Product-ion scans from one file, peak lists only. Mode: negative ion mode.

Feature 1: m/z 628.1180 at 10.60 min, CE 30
433.0633; 12
411.0806; 2
238.0098; 29
217.0308; 1
216.0274; 100
198.0167; 1
194.0454; 52
150.0555; 4

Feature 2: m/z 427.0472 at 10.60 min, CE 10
427.0462; 100
409.0357; 1
194.0457; 3

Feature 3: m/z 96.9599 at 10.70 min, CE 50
96.9598; 43
79.9571; 100
78.9588; 10

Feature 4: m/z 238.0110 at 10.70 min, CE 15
238.0103; 100
194.0460; 1

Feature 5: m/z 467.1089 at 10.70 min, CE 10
467.1075; 100
272.0543; 1
250.9637; 1
250.0725; 1
249.9657; 5
216.0279; 25
194.0459; 14

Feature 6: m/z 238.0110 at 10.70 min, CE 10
238.0103; 100
194.0459; 1

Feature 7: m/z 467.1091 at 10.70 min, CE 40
250.9636; 9
249.9657; 4
247.9652; 1
234.9795; 2
233.9820; 10
216.0279; 67
206.0823; 3
203.9600; 2
198.0173; 22
194.0459; 59
190.0487; 3
178.9648; 7
176.9629; 4
175.9651; 7
172.0380; 10
150.0560; 100
149.0482; 6
137.0242; 1
121.0293; 2
113.0243; 2
100.0039; 3
93.0345; 15

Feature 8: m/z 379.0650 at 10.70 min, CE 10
379.1586; 3
379.0647; 100
378.1503; 1

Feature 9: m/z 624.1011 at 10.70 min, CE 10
624.1000; 100
371.0978; 1
231.0156; 5
230.0122; 95

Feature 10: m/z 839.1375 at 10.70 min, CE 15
644.0796; 1
449.0281; 100
411.0811; 1
194.0458; 3

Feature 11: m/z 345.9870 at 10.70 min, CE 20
277.9985; 100
259.9879; 8
247.9652; 1
113.0241; 2

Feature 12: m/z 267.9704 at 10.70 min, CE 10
267.9697; 100
249.9590; 6
223.9797; 1
194.0458; 2

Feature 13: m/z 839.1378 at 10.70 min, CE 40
449.0282; 43
431.0176; 26
405.0383; 100
394.0220; 5
391.0227; 2
387.0279; 17
376.0116; 3
366.0276; 2
361.0486; 58
348.0168; 3
334.0374; 1
322.0376; 3
259.0036; 2
250.9636; 2
250.0036; 15
247.9653; 4
233.9822; 1
216.0278; 8
194.0459; 5
150.0560; 7

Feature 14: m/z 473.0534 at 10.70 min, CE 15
428.0489; 1
427.0461; 100
277.9986; 5
255.9586; 2

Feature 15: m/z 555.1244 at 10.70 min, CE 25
361.0733; 4
360.0700; 100
338.0881; 3
195.0488; 1
194.0453; 35
175.0242; 2
162.0555; 1
150.0554; 4
113.0237; 3

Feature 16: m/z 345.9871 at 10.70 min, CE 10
345.9861; 43
277.9985; 100

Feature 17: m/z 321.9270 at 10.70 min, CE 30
321.9257; 23
282.0449; 3
277.9359; 100
250.0036; 21
247.9652; 2
247.9253; 5
222.9299; 1
216.0175; 2
215.0139; 4
206.0136; 10
193.0556; 1
192.0521; 6
192.0101; 2
176.0029; 2
167.0026; 1
126.9048; 3
118.0296; 1
113.0241; 1
85.0293; 2
75.0085; 2

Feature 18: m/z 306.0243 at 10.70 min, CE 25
306.0281; 2
289.0144; 11
288.0914; 1
263.0353; 4
261.0197; 1
250.0036; 13
234.0086; 1
231.9927; 1
226.0801; 1
224.0243; 3
217.0311; 1
216.0279; 100
198.0173; 11
194.0459; 21
190.0484; 1
172.0380; 3
150.0560; 8
149.0480; 1
144.9454; 3
124.0072; 2
88.9879; 11

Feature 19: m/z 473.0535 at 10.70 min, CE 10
428.0486; 1
427.0461; 100
278.0282; 1
277.9987; 2

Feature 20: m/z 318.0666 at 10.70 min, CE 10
318.0654; 100
272.0543; 1
250.0723; 4

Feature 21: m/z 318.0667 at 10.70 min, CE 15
318.0656; 100
274.9365; 1
273.9354; 1
272.0544; 1
250.0723; 5

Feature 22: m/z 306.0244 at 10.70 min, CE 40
250.0036; 35
234.0084; 12
224.0242; 20
222.0085; 15
216.0279; 86
206.0136; 23
198.0172; 92
194.0458; 15
190.0486; 17
176.0029; 21
172.0380; 44
150.0560; 100
149.0482; 82
144.9455; 19
124.0073; 56
121.0294; 40
118.0296; 25
106.9806; 13
93.0345; 49
88.9879; 44
79.9572; 19
60.9930; 9

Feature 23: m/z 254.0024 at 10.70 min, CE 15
253.9991; 9
237.9748; 6
236.0021; 1
235.9784; 1
218.0325; 1
216.0280; 42
196.0510; 3
194.0459; 100
182.9577; 2
179.9579; 2
150.0558; 3

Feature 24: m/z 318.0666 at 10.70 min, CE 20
318.0655; 100
274.9364; 3
273.9355; 4
272.0547; 1
250.0723; 4
206.0823; 1
100.0038; 1

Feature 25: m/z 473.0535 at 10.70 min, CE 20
428.0491; 2
427.0461; 100
409.0356; 4
383.0561; 1
277.9985; 7
255.9580; 5
216.0278; 1
113.0242; 1

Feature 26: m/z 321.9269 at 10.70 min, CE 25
321.9257; 73
282.0452; 4
278.9391; 1
277.9359; 100
250.0036; 18
247.9654; 3
247.9254; 1
216.0175; 2
215.0139; 4
207.0166; 1
206.0136; 11
193.0559; 2
192.0522; 11
192.0099; 1
176.0027; 1
126.9049; 3
123.0449; 1
118.0297; 1

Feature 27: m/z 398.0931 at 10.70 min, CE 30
398.0917; 100
381.1108; 1
354.0311; 2
319.1383; 2
318.1350; 81
297.0095; 1
250.0040; 1
247.9654; 2
241.1196; 6
222.0230; 1
216.9814; 6
197.1297; 1
194.0460; 1
137.0244; 5
113.0243; 3
85.0293; 2
79.9572; 1
75.0086; 1
59.0136; 1

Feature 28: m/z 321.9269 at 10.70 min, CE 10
321.9258; 100
285.9391; 1
283.9424; 1
277.9357; 1
250.0036; 9
206.0135; 1
192.0521; 3
162.0228; 1
126.9049; 2

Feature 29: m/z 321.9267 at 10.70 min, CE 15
321.9258; 100
285.9394; 1
283.9419; 1
282.0454; 1
277.9360; 7
250.0036; 12
247.9650; 1
215.0137; 1
206.0136; 3
194.0457; 1
193.0555; 1
192.0523; 8
162.0231; 1
126.9048; 2

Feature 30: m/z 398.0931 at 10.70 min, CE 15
398.0916; 100
354.0310; 2
318.1353; 1
247.9654; 1
241.1198; 2
194.0457; 1
175.0246; 1
113.0243; 1

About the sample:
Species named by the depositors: Homo sapiens
Project: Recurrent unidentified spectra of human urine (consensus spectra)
